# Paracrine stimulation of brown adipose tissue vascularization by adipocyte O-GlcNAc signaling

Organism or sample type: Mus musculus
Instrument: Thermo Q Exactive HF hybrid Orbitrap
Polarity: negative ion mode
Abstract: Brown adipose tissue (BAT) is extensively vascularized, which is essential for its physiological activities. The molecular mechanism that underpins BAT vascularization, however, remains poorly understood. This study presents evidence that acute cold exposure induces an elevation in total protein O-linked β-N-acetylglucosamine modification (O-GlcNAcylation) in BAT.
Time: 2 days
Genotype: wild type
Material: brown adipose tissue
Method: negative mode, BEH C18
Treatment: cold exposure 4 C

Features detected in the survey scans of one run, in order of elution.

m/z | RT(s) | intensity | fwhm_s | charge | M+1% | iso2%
434.1856 | 179 | 1.2e5 | 4 | 1 | 23 | -
124.0074 | 179 | 9.1e4 | 4 | - | - | -
412.2038 | 179 | 9.1e4 | 3 | 1 | 27 | -
116.9286 | 179 | 7.5e4 | 7 | - | - | -
124.0404 | 179 | 7.2e4 | 33 | - | - | -
165.0194 | 179 | 6.0e4 | 9 | 1 | 7 | -
271.0755 | 179 | 3.5e4 | 6 | 1 | 14 | -
659.2731 | 179 | 2.9e4 | 3 | 1 | 34 | -
115.9208 | 179 | 2.6e4 | 8 | - | - | -
110.9758 | 179 | 2.3e4 | 5 | - | - | -
133.0144 | 179 | 2.3e4 | 8 | - | - | -
212.1039 | 179 | 2.2e4 | 9 | - | - | -
450.1595 | 179 | 1.9e4 | 4 | - | - | -
246.0438 | 179 | 1.6e4 | 6 | - | - | -
112.9373 | 179 | 1.4e4 | 7 | - | - | -
316.1512 | 179 | 1.3e4 | 8 | - | - | -
160.9356 | 179 | 1.3e4 | 19 | - | - | -
133.9919 | 179 | 1.2e4 | 7 | - | - | -
292.0851 | 179 | 1.2e4 | 5 | - | - | -
253.0683 | 179 | 1.2e4 | 5 | - | - | -
643.2958 | 179 | 1.2e4 | 3 | - | - | -
101.0244 | 180 | 9.8e4 | 154 | - | - | -
87.0087 | 180 | 3.5e4 | 45 | - | - | -
96.9601 | 180 | 1.9e4 | 7 | - | - | -
611.1384 | 180 | 1.9e4 | 4 | - | - | -
208.9849 | 180 | 1.8e4 | 8 | - | - | -
374.0870 | 180 | 1.6e4 | 4 | - | - | -
123.0565 | 180 | 1.5e4 | 6 | - | - | -
418.2121 | 180 | 1.3e4 | 3 | - | - | -
116.0506 | 181 | 7.8e4 | 4 | - | - | -
407.1724 | 181 | 3.2e4 | 3 | 1 | 30 | -
496.1558 | 181 | 2.3e4 | 5 | 1 | 28 | -
278.0701 | 181 | 2.0e4 | 4 | - | - | -
654.2418 | 181 | 2.0e4 | 3 | 1 | 44 | -
275.0704 | 181 | 1.9e4 | 7 | - | - | -
234.0804 | 181 | 1.7e4 | 8 | - | - | -
288.0599 | 181 | 1.2e5 | 4 | 1 | 11 | -
130.9923 | 181 | 1.0e5 | 40 | - | - | -
429.1542 | 181 | 7.9e4 | 3 | 1 | 25 | -
261.0409 | 181 | 5.1e4 | 4 | 1 | 12 | 25
204.0801 | 181 | 3.1e4 | 4 | 1 | 12 | -
491.1244 | 181 | 2.5e4 | 4 | 1 | 27 | -
142.0663 | 181 | 2.1e4 | 4 | - | - | -
159.0929 | 181 | 1.5e4 | 4 | - | - | -
272.0861 | 181 | 1.3e4 | 4 | - | - | -
445.1282 | 181 | 1.3e4 | 3 | - | - | -
404.1045 | 181 | 1.2e4 | 8 | - | - | -
271.0698 | 182 | 1.0e5 | 4 | 1 | 12 | -
320.0809 | 182 | 1.7e4 | 3 | - | - | -
323.0413 | 182 | 1.6e4 | 4 | - | - | -
433.1725 | 182 | 1.4e4 | 13 | - | - | -
333.0404 | 182 | 6.1e4 | 4 | 1 | 15 | -
350.0306 | 182 | 1.5e4 | 4 | - | - | -
396.1268 | 182 | 1.4e4 | 3 | - | - | -
227.0131 | 182 | 1.2e4 | 3 | - | - | -
287.0437 | 182 | 1.2e4 | 4 | - | - | -
401.0279 | 183 | 1.8e4 | 4 | - | - | -
317.0628 | 183 | 1.4e4 | 4 | - | - | -
572.1152 | 183 | 3.9e4 | 7 | 1 | 20 | -
226.1195 | 184 | 1.2e4 | 4 | - | - | -
204.0665 | 186 | 3.2e4 | 7 | - | - | -
75.0087 | 186 | 1.0e5 | 6 | - | - | -
686.1445 | 187 | 4.0e4 | 3 | 1 | 29 | -
179.0561 | 187 | 1.6e4 | 28 | - | - | -
560.5913 | 188 | 3.1e4 | 3 | 1 | 16 | -
266.1031 | 188 | 3.6e4 | 8 | 1 | 14 | -
725.1196 | 188 | 1.8e4 | 3 | 2 | 45 | -
582.1914 | 189 | 5.3e4 | 5 | 1 | 26 | 9
595.1423 | 189 | 2.4e4 | 8 | - | - | -
370.1668 | 190 | 1.7e5 | 4 | 1 | 16 | -
433.1623 | 190 | 6.1e4 | 4 | 1 | 18 | -
406.1434 | 190 | 1.8e4 | 4 | 1 | 17 | 35
438.1541 | 190 | 1.8e4 | 4 | - | - | -
145.0507 | 190 | 1.6e4 | 4 | - | - | -
116.0717 | 190 | 8.0e4 | 7 | - | - | -
280.1349 | 190 | 4.1e4 | 4 | 1 | 15 | -
369.1604 | 190 | 1.2e4 | 4 | - | - | -
75.0087 | 191 | 9.9e4 | 8 | - | - | -
171.0122 | 191 | 4.1e4 | 7 | 1 | 8 | -
421.2204 | 191 | 1.3e4 | 3 | - | - | -
429.1101 | 191 | 1.4e4 | 4 | - | - | -
365.1354 | 192 | 7.0e4 | 4 | 1 | 18 | -
122.0248 | 192 | 1.2e5 | 6 | - | - | -
428.1312 | 192 | 2.3e4 | 4 | 1 | 15 | -
275.1034 | 192 | 1.9e4 | 4 | - | - | -
145.0507 | 192 | 1.4e4 | 4 | - | - | -
273.0912 | 192 | 1.3e4 | 13 | - | - | -
310.1155 | 192 | 1.3e4 | 3 | - | - | -
281.1075 | 192 | 2.7e4 | 31 | - | - | -
371.1046 | 193 | 2.2e4 | 4 | 1 | 19 | -
196.0615 | 193 | 1.4e4 | 7 | - | - | -
761.1601 | 193 | 1.2e4 | 3 | - | - | -
216.1240 | 194 | 2.7e4 | 5 | 1 | 16 | -
152.0718 | 194 | 2.0e4 | 7 | - | - | -
326.0629 | 194 | 3.6e4 | 5 | 1 | 16 | -
220.0978 | 194 | 2.6e4 | 5 | 1 | 15 | -
263.0670 | 194 | 2.0e4 | 4 | 1 | 15 | -
399.1442 | 195 | 4.6e4 | 9 | - | - | -
186.1136 | 196 | 1.4e5 | 7 | 1 | 8 | -
145.0507 | 196 | 1.4e4 | 3 | - | - | -
